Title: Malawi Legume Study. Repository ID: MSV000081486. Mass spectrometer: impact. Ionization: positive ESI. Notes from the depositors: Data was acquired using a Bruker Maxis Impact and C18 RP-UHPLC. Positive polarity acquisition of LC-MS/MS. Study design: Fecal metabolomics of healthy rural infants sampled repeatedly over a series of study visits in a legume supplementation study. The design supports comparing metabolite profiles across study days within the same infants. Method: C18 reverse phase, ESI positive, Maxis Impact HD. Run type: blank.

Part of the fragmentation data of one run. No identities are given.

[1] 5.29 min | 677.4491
dominant [over 50%] at m/z 677.445.
minor [4 to 15%] at m/z 538.520,538.487,657.058,329.101,648.951,184.069,210.940,353.023,552.791,621.545,337.107,205.030,274.023,603.902,609.038,460.932,614.990,210.013,267.286,321.362,331.231,611.035,632.870,565.994,613.013,634.082,266.019,289.100,503.329,592.954,618.576,637.051,667.147,675.473.
trace [up to 4%] at m/z 635.030.

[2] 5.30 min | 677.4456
dominant [over 50%] at m/z 677.447.
minor [4 to 15%] at m/z 564.029,538.514,554.557,513.717,655.990,675.383,181.930,629.016,360.902,614.338,355.070,371.050,277.003,423.177.
trace [up to 4%] at m/z 399.179,610.556,635.006,117.999,147.041,208.076,524.470,554.866,556.613,564.365,649.981,651.992,656.836,100.093,531.045,536.542,633.067,197.065,315.891,458.325,598.923.

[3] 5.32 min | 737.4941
dominant [over 50%] at m/z 184.075.
major [15 to 50%] at m/z 206.921,547.353,735.557,232.174,735.485,228.164,279.158,649.889,693.826,309.018,326.940,378.987,410.001,698.997,438.000,523.781,640.356,157.033,519.280,642.997,689.999,169.030,196.944,232.896,312.826,661.706,644.207,671.494,678.453,724.405,229.028,246.954,382.208,433.236,697.067.

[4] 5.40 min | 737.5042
dominant [over 50%] at m/z 737.504.
trace [up to 4%] at m/z 718.070,734.580,184.073,423.087,371.354,236.030,246.932,496.253,706.312,515.016,520.802,125.131,159.090,501.102,298.993,366.245,231.985,273.834,683.043,733.875,237.019,298.174,381.258,622.974,449.012,491.568,545.147,666.013,698.941,714.001,716.052,245.018,357.898,623.028,690.058.

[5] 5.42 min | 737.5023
dominant [over 50%] at m/z 737.504.
trace [up to 4%] at m/z 184.072,734.562,545.380,735.472,698.487,521.466,487.818,611.605,117.083,547.606,615.053,422.855,500.895,702.017,703.221,450.728,701.555,568.934,661.460,690.929,475.781,88.985,221.053,508.996,606.105,703.666,266.132,366.685,533.231,654.997,145.054,456.996,381.245,538.117,620.415.

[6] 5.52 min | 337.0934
dominant [over 50%] at m/z 312.920,290.085,275.179,182.930,214.921,130.037,86.093,285.060,315.091,335.307,247.165,181.014,273.099,275.123,314.213,323.196,215.956,226.969,247.137,277.938,335.139.
major [15 to 50%] at m/z 186.039,277.215,290.941,198.185,227.062,215.021,206.854,253.172.

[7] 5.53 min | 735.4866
dominant [over 50%] at m/z 735.488.
minor [4 to 15%] at m/z 184.076,486.039,732.544,522.897,691.547,678.775,690.978,727.828,725.578,376.960,480.083,611.501,589.911,477.239,688.998,733.202,449.071,536.722,630.923,732.807,212.896,506.290,668.984,721.573,691.657,704.393,232.891,620.623,696.014,704.336,710.747,712.031,732.599,286.057,360.969.

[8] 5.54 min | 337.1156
dominant [over 50%] at m/z 188.073,335.240,326.242,276.902,306.688,334.037,147.075,210.896,276.948,301.169,198.995,218.890,286.958,332.220,253.115,333.962,266.081,272.227,331.220,335.291.
major [15 to 50%] at m/z 313.107,313.030.

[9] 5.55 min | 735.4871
dominant [over 50%] at m/z 735.493.
minor [4 to 15%] at m/z 184.074,527.266,149.136,529.489,719.796,307.203,495.395.
trace [up to 4%] at m/z 227.011,360.996,451.301,575.016,685.700,682.547,278.886,506.271,730.226,184.030,551.494,454.759,595.083,647.853,701.892,436.806,624.990,695.014,234.170,322.131,635.572,162.996,500.052,555.957,337.398,675.252,678.952,692.007.

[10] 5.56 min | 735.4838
dominant [over 50%] at m/z 735.486.
trace [up to 4%] at m/z 697.653,692.038,133.091,289.199,665.194,85.103,175.143,661.005,416.008,445.264,541.149,671.056,234.177,134.093,639.100,650.976,665.987,332.849,616.981,712.075,718.974,184.073,326.285,467.987,659.724,112.112,115.076,340.923,478.768,497.366,656.012,348.977,603.006,604.003,617.116.

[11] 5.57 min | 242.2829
dominant [over 50%] at m/z 219.128,125.097,83.024,207.009,226.177,208.959,172.171.
major [15 to 50%] at m/z 146.998,151.114,207.096.

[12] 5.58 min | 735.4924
dominant [over 50%] at m/z 735.490.
minor [4 to 15%] at m/z 184.076,453.025.
trace [up to 4%] at m/z 177.019,201.011,316.018,527.078,659.106,471.014,115.113,140.950,373.114,661.019,733.482,135.076,184.046,673.685,677.833,718.017,214.925,697.022,711.568,723.536,723.949,132.931,455.110,676.688,258.987,376.111,654.038,634.794,668.261,671.546,682.035,684.018,700.167.

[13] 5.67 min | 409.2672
dominant [over 50%] at m/z 409.267.
minor [4 to 15%] at m/z 355.786,407.258,237.887,79.027,186.124,276.108,333.241,375.268,167.141,372.072,387.277,298.126,336.789,387.904,199.095,265.265,350.079.
trace [up to 4%] at m/z 306.089,328.091,382.150,275.072,303.021,389.221,241.013,165.049,203.119,267.100,370.941,365.171.

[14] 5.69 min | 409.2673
dominant [over 50%] at m/z 409.269.
minor [4 to 15%] at m/z 406.766,407.264.
trace [up to 4%] at m/z 336.326,202.932,349.093,371.163,243.999,149.055,209.071,362.023,247.070,192.962,346.972,290.887,97.097,231.092,307.146,375.107,254.039,183.096,369.211,153.900,174.077,179.017,180.926,211.092,289.134,299.101,115.074,296.194,363.861,406.027,407.123.

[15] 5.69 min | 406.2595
dominant [over 50%] at m/z 406.261.
major [15 to 50%] at m/z 347.176,261.151,402.888,359.248,381.851.
minor [4 to 15%] at m/z 203.118,233.177,353.028,191.069,241.004,307.152,168.004,107.041,214.077,175.130,284.974,341.316,176.089,249.077,95.013,339.230,399.217,200.959,212.016,268.908,212.915,331.218,249.104,340.223,394.876,404.365,270.859,273.055,310.189,313.196.

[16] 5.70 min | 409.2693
dominant [over 50%] at m/z 409.268.
major [15 to 50%] at m/z 406.762.
minor [4 to 15%] at m/z 407.259,339.219,371.167,108.087.
trace [up to 4%] at m/z 115.063,406.268,334.333,341.192,357.240,379.064,295.017,357.178,350.286,407.744,364.917,219.012,396.266,401.192,190.996,223.087,311.284,368.008,403.907,204.092,335.393,330.972,370.119,245.025,313.207,357.680,389.188,360.949,340.861,390.414.

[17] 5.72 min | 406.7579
dominant [over 50%] at m/z 363.159,388.210,359.214,331.221,277.070,339.152,250.937,99.043,404.302,121.099,177.005,367.258,382.948,298.961,307.146,233.175,249.100,291.211,396.012,209.075,386.397,401.053.
major [15 to 50%] at m/z 117.091,257.065,385.145,261.097,330.039,311.078,361.899.

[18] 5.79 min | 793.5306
dominant [over 50%] at m/z 793.526.
minor [4 to 15%] at m/z 388.033,773.575,536.245,751.969,117.090,270.862,359.030,95.085,300.936,321.037,387.272,669.167,104.105,166.017,307.052,371.133,188.938,731.362,789.497,791.512,288.094,790.204,278.961,515.738,554.955,711.534,749.044,768.075,775.010,429.198,536.543,575.703,742.972,361.161,643.511.

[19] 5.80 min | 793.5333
dominant [over 50%] at m/z 793.530.
minor [4 to 15%] at m/z 629.971,518.993.
trace [up to 4%] at m/z 776.248,244.084,485.057,633.601,245.013,372.162,321.025,499.008,790.566,270.985,623.084,565.615,733.042,280.926,451.075,591.466,707.043,261.056,337.108,390.863,454.869,503.204,513.142,663.337,582.448,666.966,790.673,727.439,789.694,465.033,564.036,657.205,241.913.

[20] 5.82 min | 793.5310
dominant [over 50%] at m/z 793.530.
trace [up to 4%] at m/z 242.285,673.405,791.526,330.344,527.682,531.468,790.596,757.994,294.941,642.049,97.100,304.966,430.956,556.327,585.037,663.054,695.477,710.989,731.402,132.925,467.963,421.153,508.192,547.101,778.062,99.082,327.173,696.003,713.067,748.472,753.010,781.483,442.994,459.013,529.019.

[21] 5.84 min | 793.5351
dominant [over 50%] at m/z 793.532.
trace [up to 4%] at m/z 136.920,745.488,791.594,583.558,431.116,630.022,606.881,741.151,333.128,748.106,639.031,344.069,675.096,775.045,789.577,256.260,723.818,117.090,174.983,217.148,369.291,569.617,749.067,225.017,259.002,706.012,706.292,330.344,145.014,224.063,244.881,308.124,377.138,749.995,204.879.

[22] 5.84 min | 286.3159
dominant [over 50%] at m/z 286.312.
minor [4 to 15%] at m/z 240.912,245.953,257.230,113.062,174.970,254.147,90.978,143.005,84.957,242.134.
trace [up to 4%] at m/z 145.174,231.216,249.033,222.972,235.991,217.927.

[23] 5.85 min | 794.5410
dominant [over 50%] at m/z 794.535.
minor [4 to 15%] at m/z 538.526,628.508,751.039,457.166,433.188.
trace [up to 4%] at m/z 279.891,209.029,315.020,743.436,179.071,242.295,402.910,417.173,214.114,673.907,183.136,299.145,440.879,514.771,750.008,771.915,389.243,457.230,467.783,777.911,792.571,793.013,323.975,362.821,375.030,422.259,747.594,140.076,235.091,587.345.

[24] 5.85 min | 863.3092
dominant [over 50%] at m/z 622.027.
major [15 to 50%] at m/z 242.284,623.042.
minor [4 to 15%] at m/z 746.601,481.035,421.042,334.931,540.010,222.991,117.997,469.316,242.246,424.828,834.972,849.093,140.995,351.028,84.044,763.310,821.778,832.077,522.710,804.965,828.568,841.060,240.135,707.091,243.294,245.941,455.097,477.081,510.129,157.097,529.354,584.064,602.996.

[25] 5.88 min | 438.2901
dominant [over 50%] at m/z 438.290.
minor [4 to 15%] at m/z 292.260,172.120,242.277,415.484,227.033,99.985,140.999,313.196,258.197,215.991,258.110,381.175,318.903,347.013,392.974,215.028,260.865,436.278,395.170,399.054,416.199,404.248,198.940,302.828,150.886,332.150.

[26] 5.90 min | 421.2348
dominant [over 50%] at m/z 421.238.
major [15 to 50%] at m/z 221.061.
minor [4 to 15%] at m/z 146.982,393.979,152.977,154.945,360.994,205.047,321.110,121.089,354.812,359.212,269.139,293.123,240.914,353.163,293.811,326.200,331.220,339.210,342.041,116.002,380.364.

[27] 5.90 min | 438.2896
dominant [over 50%] at m/z 438.289.
minor [4 to 15%] at m/z 386.215,398.452,77.060,136.106,99.084,365.265,436.273,187.125,215.157,138.056,341.025,377.158,406.219,417.754,223.125,210.895,358.018,261.096,296.057,233.165,243.229,406.741,152.892.
trace [up to 4%] at m/z 399.793,256.260.

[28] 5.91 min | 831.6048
dominant [over 50%] at m/z 117.091,175.133,233.177.
major [15 to 50%] at m/z 349.261,831.600,407.304,291.218.
minor [4 to 15%] at m/z 465.353,523.375,234.177,350.281,100.070,829.050,115.076,252.189,176.134,678.344,350.252,551.138,599.429,163.912,239.045,292.231,391.039,406.397,583.413,651.673,199.889,317.071,441.035,678.881,762.129,122.027,178.140,87.043,118.084.

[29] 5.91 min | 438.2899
dominant [over 50%] at m/z 438.289.
minor [4 to 15%] at m/z 435.285,436.296,435.783,399.082.
trace [up to 4%] at m/z 213.084,224.943,117.093,206.899,247.090,359.243,85.101,95.086,175.133,347.186,209.071,81.032,175.014,406.756,415.007,436.780,140.142,197.108,279.091,301.024,118.089,166.062,206.932,117.014,323.223,415.137,84.959,378.335.

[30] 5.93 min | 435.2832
dominant [over 50%] at m/z 435.280.
major [15 to 50%] at m/z 406.262.
minor [4 to 15%] at m/z 117.091,422.364,232.140,203.112,339.703,421.015,380.099,242.286,157.105,399.170,417.070,310.193,379.007,384.923,213.108,355.233,388.723,405.218,217.047,264.943,311.190,357.286,414.743,376.390,387.198,283.170,289.130,111.047,147.038,232.980,257.983,352.730.

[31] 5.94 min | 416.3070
dominant [over 50%] at m/z 117.091.
major [15 to 50%] at m/z 175.134,233.178.
minor [4 to 15%] at m/z 146.112,292.220,349.261,115.075,135.104,118.095.
trace [up to 4%] at m/z 176.138,99.081.

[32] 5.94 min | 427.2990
dominant [over 50%] at m/z 117.093,175.131.
major [15 to 50%] at m/z 81.031,371.232,329.198,157.108,291.215,233.177,99.084,115.075.
minor [4 to 15%] at m/z 117.989,215.152,337.215,389.250,101.097,186.920,380.860,331.213,388.895,99.987,289.150,385.933,407.299,159.007,193.143,265.255,402.174,295.256,325.237,119.151,177.134.

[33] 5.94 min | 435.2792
dominant [over 50%] at m/z 435.280.
major [15 to 50%] at m/z 405.212,354.902,175.129,406.259,421.988.
minor [4 to 15%] at m/z 186.121,347.173,231.095,174.091,117.091,299.011,145.048,285.319,339.216,402.023,174.022,433.298,191.061,423.172,244.175,81.030,223.124,235.036,348.223,242.282,421.033.

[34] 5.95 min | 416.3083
dominant [over 50%] at m/z 117.090,175.133.
major [15 to 50%] at m/z 233.179,146.110.
minor [4 to 15%] at m/z 115.076,349.256,108.084,99.079,291.213,118.093,166.131,77.058,367.279,234.188,101.094,177.141.
trace [up to 4%] at m/z 135.103,410.504,176.137,208.141,369.151,136.011,101.081.

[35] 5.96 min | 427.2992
dominant [over 50%] at m/z 117.091,186.125.
major [15 to 50%] at m/z 313.199,291.212,81.030,175.133,255.176,215.126,251.117,233.167,352.000.
minor [4 to 15%] at m/z 101.045,382.714,157.104,288.932,331.207,334.912,336.011,99.080,114.036,157.072,286.243,115.080,162.950,203.124,368.206,412.227,193.010,369.306,409.108.

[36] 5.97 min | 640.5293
dominant [over 50%] at m/z 399.253.
major [15 to 50%] at m/z 199.076,400.261.
minor [4 to 15%] at m/z 401.271,299.164,177.118,242.286,182.023,205.051,595.568,178.016,80.055,139.994,263.235,234.957,266.068,267.915,198.939,596.855,101.091,200.080,337.104,577.947,402.887,594.000,196.063,283.036,299.100,399.188,492.006,296.301,85.103,596.437,214.068,637.412,279.000.

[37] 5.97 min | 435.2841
dominant [over 50%] at m/z 435.283.
major [15 to 50%] at m/z 205.100,215.147,331.011,307.146,332.022,379.962,406.718,173.022,382.794,406.269,117.093,391.680,136.012,289.117,388.257,432.089,249.107,220.035,175.137,277.196,322.163,381.229,384.995,432.929,156.999,172.855,233.067,312.325,401.243,330.153,197.010,306.083.

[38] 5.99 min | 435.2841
dominant [over 50%] at m/z 435.284.
major [15 to 50%] at m/z 392.053,406.751.
minor [4 to 15%] at m/z 430.249,136.913,90.973,175.145,378.182,305.038,290.175,417.217,209.065,357.244,176.937,387.211,285.032,377.252,413.293,408.016,411.003,111.957,359.222,431.898,269.038,284.239,413.143,222.978,249.108,370.984,371.238,117.091,348.139.

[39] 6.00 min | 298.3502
dominant [over 50%] at m/z 298.352.
minor [4 to 15%] at m/z 271.982,256.972,274.072,273.986,290.975,274.036,282.271,262.099,186.223,85.051,159.196,238.024,272.928,258.157,139.110,236.249,253.258,279.241,180.148,213.949,280.291,250.940,96.923,277.026.

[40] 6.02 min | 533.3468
dominant [over 50%] at m/z 533.353.
major [15 to 50%] at m/z 242.286.
minor [4 to 15%] at m/z 174.087,479.032,442.861,487.494,186.127,377.260,502.495,354.285,397.268,476.204,509.016,340.882,371.224,331.220,360.759,291.226,471.064,85.064,357.184.
trace [up to 4%] at m/z 258.995,426.836,477.239.
